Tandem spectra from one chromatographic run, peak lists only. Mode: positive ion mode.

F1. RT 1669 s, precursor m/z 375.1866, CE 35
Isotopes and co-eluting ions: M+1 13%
#Ion m/z,rel. int.
357.1248,999
340.1150,104
339.0886,73
244.1293,72
358.0540,37
226.0543,32
132.0015,30

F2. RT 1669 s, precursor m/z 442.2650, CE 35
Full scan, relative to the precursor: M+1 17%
#Ion m/z,rel. int.
230.1243,999
213.1570,39

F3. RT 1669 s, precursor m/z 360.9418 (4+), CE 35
#Ion m/z,rel. int.
437.5620,999
349.2279,718
413.8293,523
400.2216,370
390.8323,248
338.7702,136
318.7048,125
302.6647,118
498.5920,117
488.3393,99

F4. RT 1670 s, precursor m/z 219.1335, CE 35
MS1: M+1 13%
#Ion m/z,rel. int.
201.0157,999
173.0141,794
132.0564,396

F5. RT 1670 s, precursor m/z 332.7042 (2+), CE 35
#Ion m/z,rel. int.
324.4320,999
536.3204,99
499.4118,58
517.4356,48
500.3605,36
315.8293,32

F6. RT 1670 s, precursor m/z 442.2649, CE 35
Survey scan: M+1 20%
#Ion m/z,rel. int.
230.1091,999
213.1732,53

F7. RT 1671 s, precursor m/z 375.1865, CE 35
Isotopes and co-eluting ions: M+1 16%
#Ion m/z,rel. int.
357.1389,999
340.0795,122
244.0263,81
339.1126,78
358.0681,30

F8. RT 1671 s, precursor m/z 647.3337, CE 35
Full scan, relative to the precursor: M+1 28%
#Ion m/z,rel. int.
629.3866,999
630.3892,813
516.2567,423
448.2274,272
429.1928,215
517.2660,211
498.3041,193
430.2192,168
612.3576,164
499.2936,146

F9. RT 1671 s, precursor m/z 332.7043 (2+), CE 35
#Ion m/z,rel. int.
324.4221,999
536.3028,95
517.4229,55
499.4726,42
325.3678,41
500.4080,37
316.0281,37

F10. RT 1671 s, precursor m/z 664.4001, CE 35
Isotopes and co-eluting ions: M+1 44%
#Ion m/z,rel. int.
499.4452,999
371.2311,215
423.3120,165
240.1663,157
536.4023,144
405.3483,119
646.3763,103
628.6013,87
353.3738,82
647.5471,55

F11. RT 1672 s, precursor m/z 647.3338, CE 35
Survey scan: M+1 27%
#Ion m/z,rel. int.
630.3952,999
629.3633,924
516.2444,419
517.3535,266
448.2795,263
430.2363,242
498.2951,203
612.3336,201
429.1463,194
499.3602,182

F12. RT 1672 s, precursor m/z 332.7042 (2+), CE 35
#Ion m/z,rel. int.
324.3894,999
536.3511,125
499.4024,55
500.4121,44
517.4330,39
423.2871,36
165.9864,33
325.3475,32

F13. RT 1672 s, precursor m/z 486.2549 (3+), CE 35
#Ion m/z,rel. int.
607.6064,999
428.5027,778
578.1132,639
422.6248,365
656.2117,274
520.6315,241
569.1976,240
474.9909,235
598.6071,197
244.1615,158

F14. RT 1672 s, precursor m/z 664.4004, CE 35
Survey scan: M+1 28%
#Ion m/z,rel. int.
499.4257,999
646.5049,241
371.3953,238
536.3860,185
423.3803,170
628.4966,158
240.1129,152
405.2730,145
353.3898,81
294.2814,67

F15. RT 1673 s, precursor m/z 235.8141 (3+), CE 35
#Ion m/z,rel. int.
179.0896,999
207.0722,237
217.0540,227
220.1843,156
165.9916,139
162.0216,138
189.7603,120
191.0868,117
109.9782,110
213.4326,79

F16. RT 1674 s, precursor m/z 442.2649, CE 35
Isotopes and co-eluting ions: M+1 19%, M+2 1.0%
#Ion m/z,rel. int.
230.1160,999
231.1247,174

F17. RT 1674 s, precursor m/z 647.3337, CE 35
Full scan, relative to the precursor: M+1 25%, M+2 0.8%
#Ion m/z,rel. int.
630.4556,999
517.3812,239
629.5820,197
449.3028,162
516.2496,138
612.3934,131
499.2966,123
430.2119,117
431.3512,111
448.2301,100

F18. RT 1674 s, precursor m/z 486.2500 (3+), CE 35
#Ion m/z,rel. int.
607.6276,999
578.1044,879
428.4508,683
422.9389,306
520.7138,267
655.9703,262
598.6672,235
474.5561,221
569.1343,201
509.6120,180

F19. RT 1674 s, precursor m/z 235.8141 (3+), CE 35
#Ion m/z,rel. int.
179.1184,999
206.9617,183
217.0384,160
162.0880,156
190.0936,91
166.0387,91
109.9511,78
219.3577,68
163.1566,64
208.1482,58

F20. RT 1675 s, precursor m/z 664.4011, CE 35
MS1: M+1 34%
#Ion m/z,rel. int.
499.4486,999
371.2665,302
628.5489,281
536.4834,227
240.1885,220
646.4097,207
405.2283,174
423.3361,173
353.3600,132
545.3010,90

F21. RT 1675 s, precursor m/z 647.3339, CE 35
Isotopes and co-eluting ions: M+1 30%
#Ion m/z,rel. int.
629.3797,999
516.2776,381
448.3328,215
611.3889,179
498.2241,174
429.1936,166
411.2262,107
430.3489,89
612.4297,86
630.3334,73

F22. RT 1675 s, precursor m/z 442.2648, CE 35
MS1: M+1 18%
#Ion m/z,rel. int.
230.0966,999
231.1037,92
213.0776,43

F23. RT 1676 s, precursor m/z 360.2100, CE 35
#Ion m/z,rel. int.
213.0186,999
185.0995,166
147.9830,66
341.9993,36
351.0542,34

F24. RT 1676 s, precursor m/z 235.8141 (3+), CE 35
#Ion m/z,rel. int.
179.1133,999
166.1191,317
189.3289,298
218.0358,206
110.0129,178
208.0720,157
207.0918,114
162.0827,102
180.0980,75
220.5112,74

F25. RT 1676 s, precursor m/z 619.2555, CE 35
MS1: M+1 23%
#Ion m/z,rel. int.
486.1320,999
358.0317,486
262.0423,281
375.2693,278
245.0419,216
602.3020,153
601.3248,142
244.0343,138
418.3790,121
468.1765,94

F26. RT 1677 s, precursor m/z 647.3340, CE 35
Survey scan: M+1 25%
#Ion m/z,rel. int.
629.3828,999
516.2557,363
448.3126,218
498.2902,203
611.3013,172
429.1529,162
411.2219,157
430.2637,116
612.4687,85
630.3400,77

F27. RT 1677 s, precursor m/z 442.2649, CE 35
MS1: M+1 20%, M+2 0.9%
#Ion m/z,rel. int.
230.1152,999
231.1822,217
213.0978,35

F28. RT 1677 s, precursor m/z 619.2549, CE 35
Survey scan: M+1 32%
#Ion m/z,rel. int.
486.2435,999
358.2086,414
375.1467,318
262.0573,265
245.1137,244
601.2950,224
602.2966,211
418.3734,148
468.2340,127
242.0751,121

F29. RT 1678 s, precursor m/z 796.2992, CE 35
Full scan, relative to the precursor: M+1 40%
#Ion m/z,rel. int.
631.3369,999
778.3589,946
779.4459,700
632.3679,578
622.3370,545
649.3386,349
501.3436,210
614.3073,189
500.3014,157
518.2612,146

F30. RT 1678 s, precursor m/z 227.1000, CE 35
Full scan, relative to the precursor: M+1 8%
#Ion m/z,rel. int.
209.0643,999
115.9220,157
181.0430,124

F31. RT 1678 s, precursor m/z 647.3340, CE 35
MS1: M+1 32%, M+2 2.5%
#Ion m/z,rel. int.
629.3970,999
516.2688,440
448.3256,276
498.3364,193
429.1880,180
611.3784,146
430.2895,144
411.2216,143
630.3975,103
612.3764,89

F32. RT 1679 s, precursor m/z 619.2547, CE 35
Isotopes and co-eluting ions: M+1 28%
#Ion m/z,rel. int.
486.2347,999
358.0110,426
262.1747,285
375.1756,278
245.0466,213
418.4447,208
601.2609,190
602.3075,183
505.3724,119
417.2784,102

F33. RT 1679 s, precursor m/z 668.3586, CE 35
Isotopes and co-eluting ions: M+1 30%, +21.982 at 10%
#Ion m/z,rel. int.
556.3162,999
650.4070,786
651.3533,421
538.4136,298
400.2664,213
423.5007,158
521.2969,151
556.9266,141
348.3525,135
570.3986,132

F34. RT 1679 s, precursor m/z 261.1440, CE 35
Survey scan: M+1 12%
#Ion m/z,rel. int.
243.0725,999

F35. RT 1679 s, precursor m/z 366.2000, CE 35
#Ion m/z,rel. int.
357.2152,999
334.3185,61
354.1426,59

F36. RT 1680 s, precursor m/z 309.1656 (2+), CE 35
#Ion m/z,rel. int.
417.3175,999
200.9676,371
300.0995,200
172.9946,119
546.4763,81
486.3607,72
418.4682,56
155.0587,32

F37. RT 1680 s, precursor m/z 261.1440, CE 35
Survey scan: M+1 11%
#Ion m/z,rel. int.
243.1069,999

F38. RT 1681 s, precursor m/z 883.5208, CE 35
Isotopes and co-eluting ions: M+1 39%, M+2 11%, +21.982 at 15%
#Ion m/z,rel. int.
442.2563,999
865.4882,523
863.1091,286
774.9533,182
785.2227,127
669.6229,102
737.6038,86
605.2665,85
765.2764,68
734.7050,65

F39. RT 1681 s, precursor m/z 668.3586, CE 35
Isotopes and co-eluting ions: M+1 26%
#Ion m/z,rel. int.
650.4633,999
556.4442,875
651.2993,668
501.3942,276
442.1101,269
538.3000,246
303.2218,155
521.2192,133
652.5828,130
502.3555,128

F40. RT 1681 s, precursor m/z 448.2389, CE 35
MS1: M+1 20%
#Ion m/z,rel. int.
430.2485,999
230.1184,581
317.1600,188
431.2123,59
195.0703,52
413.1748,50
412.2435,42
212.0177,37

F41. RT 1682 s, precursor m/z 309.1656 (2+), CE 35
#Ion m/z,rel. int.
417.3375,999
200.9663,363
300.1389,162
173.0809,112
418.4781,79
546.4547,79
486.3443,57

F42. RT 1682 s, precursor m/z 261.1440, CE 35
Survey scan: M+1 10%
#Ion m/z,rel. int.
243.0562,999

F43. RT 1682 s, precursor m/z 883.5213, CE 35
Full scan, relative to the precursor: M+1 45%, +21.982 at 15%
#Ion m/z,rel. int.
442.2574,999
510.7028,418
615.2969,397
501.3950,207
829.9006,193
865.1215,177
784.9544,163
676.4764,89

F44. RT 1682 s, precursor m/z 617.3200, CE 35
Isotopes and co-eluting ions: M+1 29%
#Ion m/z,rel. int.
417.3196,999
504.3497,445
288.3093,131
486.3577,125
304.2471,111
582.2243,85
247.0928,63
600.3909,58
599.5024,53
399.4313,38

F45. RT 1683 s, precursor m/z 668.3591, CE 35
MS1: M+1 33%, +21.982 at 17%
#Ion m/z,rel. int.
556.4313,999
650.3524,966
651.4457,476
501.2562,341
400.3591,263
649.6099,211
502.6108,198
285.1331,165
494.6581,139
625.4857,128

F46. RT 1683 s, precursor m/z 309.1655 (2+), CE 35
#Ion m/z,rel. int.
417.3149,999
200.9746,335
300.1788,141
173.0821,97
546.4498,77
418.3539,50
486.3038,47

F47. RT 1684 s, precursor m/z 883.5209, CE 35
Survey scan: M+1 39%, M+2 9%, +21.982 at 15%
#Ion m/z,rel. int.
441.9807,999
860.9244,620
865.4030,618
785.2649,533
809.9802,440
629.9886,365
657.2009,290
831.5370,163
866.5309,163
775.7775,157

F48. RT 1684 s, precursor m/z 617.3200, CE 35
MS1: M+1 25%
#Ion m/z,rel. int.
417.2985,999
504.3066,457
600.5294,125
304.2772,121
486.3806,116
288.3096,101
599.6050,61
582.4617,54
248.2141,46
286.2130,44

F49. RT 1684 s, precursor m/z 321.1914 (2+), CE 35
#Ion m/z,rel. int.
312.7690,999
379.3228,231
263.2007,222
494.4038,45
362.2851,43
361.3000,38
298.2817,34
289.8064,32

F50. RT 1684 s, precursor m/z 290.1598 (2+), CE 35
#Ion m/z,rel. int.
333.2202,999
247.0301,532
480.3074,508
219.1966,251
334.2592,49

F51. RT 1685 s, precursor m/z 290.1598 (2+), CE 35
#Ion m/z,rel. int.
333.1970,999
247.0867,539
480.3386,464
219.1734,241
334.2611,69
481.4089,43

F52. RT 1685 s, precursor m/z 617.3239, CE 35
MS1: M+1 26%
#Ion m/z,rel. int.
417.3130,999
504.3317,422
288.2380,105
486.2991,96
600.4247,88
582.4675,72
304.2228,63
599.4091,50
399.2889,37
286.1970,33

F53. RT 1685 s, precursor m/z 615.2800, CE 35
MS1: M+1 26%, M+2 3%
#Ion m/z,rel. int.
247.1107,999
369.3167,693
597.3506,586
351.2233,475
466.4012,312
376.1743,294
358.0997,281
240.0467,116
222.1363,110
484.3990,107

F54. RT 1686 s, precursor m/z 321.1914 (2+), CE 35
#Ion m/z,rel. int.
312.6989,999
379.3103,283
263.1487,252
313.3342,214
298.2780,77
362.4393,63
361.4305,47
513.2795,34
494.3700,33

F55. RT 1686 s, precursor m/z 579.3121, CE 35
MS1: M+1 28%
#Ion m/z,rel. int.
333.2379,999
432.3364,667
561.3719,638
186.1240,457
544.4781,287
414.2764,254
304.2851,239
480.3706,224
246.9456,156
543.5141,139

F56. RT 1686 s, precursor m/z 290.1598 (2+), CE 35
#Ion m/z,rel. int.
333.2023,999
247.0092,568
480.3335,415
219.0525,228
334.3201,85
481.3969,60
186.1739,34

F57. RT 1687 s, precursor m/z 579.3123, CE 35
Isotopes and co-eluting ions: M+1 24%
#Ion m/z,rel. int.
333.1900,999
432.2778,667
186.1748,599
561.4498,514
480.2780,244
414.2261,236
544.3704,235
246.9967,164
343.2990,153
304.1492,149

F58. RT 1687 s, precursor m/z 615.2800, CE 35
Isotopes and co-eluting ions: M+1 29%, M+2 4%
#Ion m/z,rel. int.
247.0782,999
597.2783,657
351.2670,635
369.1865,575
376.1783,243
466.3788,232
358.1161,213
240.2694,143
222.1667,117
373.2700,106

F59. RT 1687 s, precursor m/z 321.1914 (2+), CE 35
#Ion m/z,rel. int.
312.8113,999
263.1850,218
379.3294,214
494.4884,54
362.2969,44
361.3650,39
513.4222,34

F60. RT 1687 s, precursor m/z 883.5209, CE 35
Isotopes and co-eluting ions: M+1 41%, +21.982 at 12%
#Ion m/z,rel. int.
443.3751,999
442.7529,498
866.6046,362
771.6730,355
810.5345,250
775.7718,161
815.4630,143
695.3438,140
809.7419,133
573.3886,106

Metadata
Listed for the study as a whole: food metagenome, blank sample
Instrument: LTQ-FT (Thermo Fisher Scientific)
Sample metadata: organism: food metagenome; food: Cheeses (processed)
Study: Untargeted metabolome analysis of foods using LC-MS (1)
